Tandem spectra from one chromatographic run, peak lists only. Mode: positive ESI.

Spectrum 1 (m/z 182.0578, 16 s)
strong (>30%): 182.0579
medium (5-30%): 159.9691 141.9592
weak (<5%): 112.9548 128.0704 147.0422 132.9448 141.9248 132.9830 113.9658 139.9234 139.8942 146.0471 177.0078 179.0206 131.9712 142.9621 141.0065

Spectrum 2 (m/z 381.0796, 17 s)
strong (>30%): 381.0787
medium (5-30%): 203.0527 97.1001 173.0309 170.9240 116.0706 200.0793 229.9875 334.9825 220.9602 287.0723 288.1494 283.8381 174.0597
weak (<5%): 144.1059 218.9764 186.9515 323.0065 258.9659 349.8862 197.8669 337.0114 379.0289 121.9620 322.0006 351.0586

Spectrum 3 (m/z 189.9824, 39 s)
strong (>30%): 121.9667 167.9697 144.9815 148.9518
medium (5-30%): 149.9536 181.0402 178.1202 166.9605 123.9596 168.9617 146.9825 121.9372 122.9602 186.9983 105.9354 135.9418 177.0194 105.9636 131.9662 168.0832
weak (<5%): 176.9592

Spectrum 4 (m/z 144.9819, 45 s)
strong (>30%): 144.9836 121.9644 131.9595
medium (5-30%): 126.0439 121.0289 132.9621 127.0395 141.9522 84.9569 123.9699 97.9878

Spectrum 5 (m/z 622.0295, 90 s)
strong (>30%): 622.0312
medium (5-30%): 540.0056 398.9927
weak (<5%): 244.9253 413.9691 225.9381 482.9510 353.9693 506.9808 263.9455 206.9663 246.9198 393.9839 223.9919 229.9177 235.0956 271.0003 316.9395 455.9924 371.9489 145.0239 166.0525 248.0015 328.1002 477.9987 232.9204 290.0154 291.9343

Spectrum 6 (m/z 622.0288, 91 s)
strong (>30%): 622.0325
medium (5-30%): 413.9758 189.9530 267.9564 415.9727 420.1293
weak (<5%): 243.9319 204.9353 331.9611 212.9125 287.8780 540.0104 573.8166 478.3432 226.9740 242.9404 435.9815 289.9393 241.0176 245.9383 393.9739 451.4607 460.9475 248.9819 177.0562 414.9788 477.9976 480.9860

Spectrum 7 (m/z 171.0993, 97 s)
strong (>30%): 171.1005
medium (5-30%): 148.9757 107.9556 148.0174 150.0105 151.9496
weak (<5%): 153.9505 159.9878 130.0062

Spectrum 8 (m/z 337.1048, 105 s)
strong (>30%): 337.1023
medium (5-30%): 295.0631 177.0547 335.1214 275.8611 325.3842 261.0203 276.0113 293.9578 335.1906 283.9084 210.9396 290.8826 335.1599 105.0329 251.9553
weak (<5%): 291.1365 334.1984 286.1266 303.0355

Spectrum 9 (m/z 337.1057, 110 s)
strong (>30%): 337.1071
medium (5-30%): 263.0160 274.8229 297.9969
weak (<5%): 191.0704 161.1413 319.2557 166.9771 253.1137 307.0880 313.0148 335.1366 297.9352 319.0030 303.0762 173.0108 312.0361 238.9775 326.0522

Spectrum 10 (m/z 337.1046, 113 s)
strong (>30%): 337.1063
medium (5-30%): 259.9627 325.7848 209.1096 276.0392 329.0175 335.1490 323.0226 201.0089 198.0158 233.0641 131.0016 321.1412
weak (<5%): 301.9954 306.8437 171.0098 293.9316 295.2044 298.9042 309.8596 317.1459 313.1398

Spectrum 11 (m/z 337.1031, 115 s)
strong (>30%): 337.1049
medium (5-30%): 292.9442 304.0790 196.0261 277.0642 237.0292 290.8792 103.0398 330.0034 251.0212 121.9935 245.8895 269.0866 335.1416 208.0729 165.0542 204.9645 235.0500
weak (<5%): 238.8543 320.0452

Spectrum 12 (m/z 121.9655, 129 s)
strong (>30%): 121.9654
medium (5-30%): 103.9565
weak (<5%): 78.9847 80.9313

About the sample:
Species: Citrus sinensis
Acquired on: maXis 4G
Sample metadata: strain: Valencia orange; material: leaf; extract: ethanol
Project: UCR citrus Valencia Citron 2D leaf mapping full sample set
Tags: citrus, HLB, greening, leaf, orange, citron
